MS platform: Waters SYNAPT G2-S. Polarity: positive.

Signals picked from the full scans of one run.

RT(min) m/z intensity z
11.35 788.890 2.8e3 -
11.37 949.893 4.4e3 -
11.37 677.647 4.2e3 -
11.37 985.708 3.3e3 -
11.37 788.622 3.0e3 -
11.37 790.588 2.7e3 -
11.37 548.473 2.7e3 -
11.37 355.284 2.6e3 -
11.37 611.353 2.3e3 -
11.39 788.598 4.1e3 -
11.39 691.491 3.9e3 -
11.39 957.678 3.2e3 -
11.39 948.714 2.8e3 -
11.39 760.460 2.7e3 -
11.39 370.353 2.5e3 -
11.39 541.260 2.5e3 -
11.40 981.816 4.5e3 -
11.40 999.684 3.3e3 -
11.40 327.200 3.1e3 -
11.40 677.466 3.0e3 -
11.40 847.698 2.9e3 -
11.40 686.550 2.6e3 -
11.42 974.904 2.7e3 -
11.42 458.273 2.1e3 -
11.44 922.871 6.2e3 -
11.44 874.727 3.9e3 -
11.44 818.675 3.4e3 -
11.44 929.712 2.5e3 -
11.46 614.178 5.3e3 -
11.46 650.612 3.0e3 -
11.46 950.900 2.9e3 -
11.46 316.284 2.3e3 -
11.50 818.650 2.9e3 -
11.50 858.711 2.7e3 -
11.50 755.238 2.3e3 -
11.50 763.546 2.3e3 -
11.50 1080.794 2.2e3 -
11.50 320.294 2.0e3 -
11.52 957.809 5.6e3 -
11.52 703.498 4.0e3 -
11.52 633.432 2.4e3 -
11.52 571.426 2.2e3 -
11.54 780.251 5.1e3 -
11.54 769.705 2.3e3 -
11.54 612.552 2.3e3 -
11.54 793.710 2.1e3 -
11.54 324.252 1.8e3 -
11.55 705.489 3.4e3 -
11.55 614.170 2.8e3 -
11.55 904.834 2.6e3 -
11.57 899.733 4.3e3 -
11.57 995.836 3.2e3 -
11.57 716.436 2.4e3 -
11.57 604.534 2.4e3 -
11.57 747.537 2.3e3 -
11.57 413.265 2.2e3 -
11.59 332.300 3.2e3 -
11.59 884.715 3.1e3 -
11.60 872.721 3.9e3 -
11.60 958.679 2.7e3 -
11.60 533.343 2.6e3 -
11.60 809.536 2.3e3 -
11.60 316.285 2.2e3 -
11.62 732.550 3.2e3 -
11.62 407.335 2.0e3 -
11.62 496.444 2.0e3 -
11.66 1097.232 5.8e3 -
11.66 855.665 4.1e3 -
11.66 859.718 3.9e3 -
11.66 792.695 3.8e3 -
11.66 775.609 3.2e3 -
11.66 638.568 2.1e3 -
11.67 913.466 2.2e3 -
11.67 600.469 2.2e3 -
11.69 828.645 3.1e3 -
11.69 957.669 3.1e3 -
11.69 605.399 2.3e3 -
11.69 701.407 2.2e3 -
11.69 899.723 2.2e3 -
11.69 413.293 2.0e3 -
11.71 873.706 3.2e3 -
11.71 886.727 2.9e3 -
11.71 707.478 2.9e3 -
11.71 684.565 2.5e3 -
11.71 999.691 2.5e3 -
11.71 916.782 2.3e3 -
11.71 1036.764 2.0e3 -
11.72 788.609 4.0e3 -
11.72 780.239 3.0e3 -
11.72 734.537 2.7e3 -
11.72 952.575 2.0e3 -
11.72 344.314 1.9e3 -
11.72 458.275 1.9e3 -
11.74 1060.290 6.2e3 -
11.74 795.262 1.9e3 -
11.76 832.689 3.3e3 -
11.76 556.441 2.7e3 -
11.76 929.717 2.4e3 -
11.76 761.603 2.3e3 -
11.78 873.734 3.4e3 -
11.78 748.548 2.3e3 -
11.78 928.186 2.2e3 -
11.78 832.732 2.0e3 -
11.78 659.981 2.0e3 -
11.78 996.601 1.8e3 -
11.79 860.670 2.8e3 -
11.81 893.693 2.8e3 -
11.81 793.542 2.7e3 -
11.81 721.479 2.4e3 -
11.81 341.397 2.2e3 -
11.81 507.438 2.1e3 -
11.81 788.893 2.0e3 -
11.81 919.706 2.0e3 -
11.81 809.535 2.0e3 -
11.86 672.408 2.2e3 -
11.86 1009.852 2.2e3 -
11.87 571.425 2.7e3 -
11.89 483.367 3.1e3 -
11.91 969.645 2.2e3 -
11.92 318.278 1.8e3 -
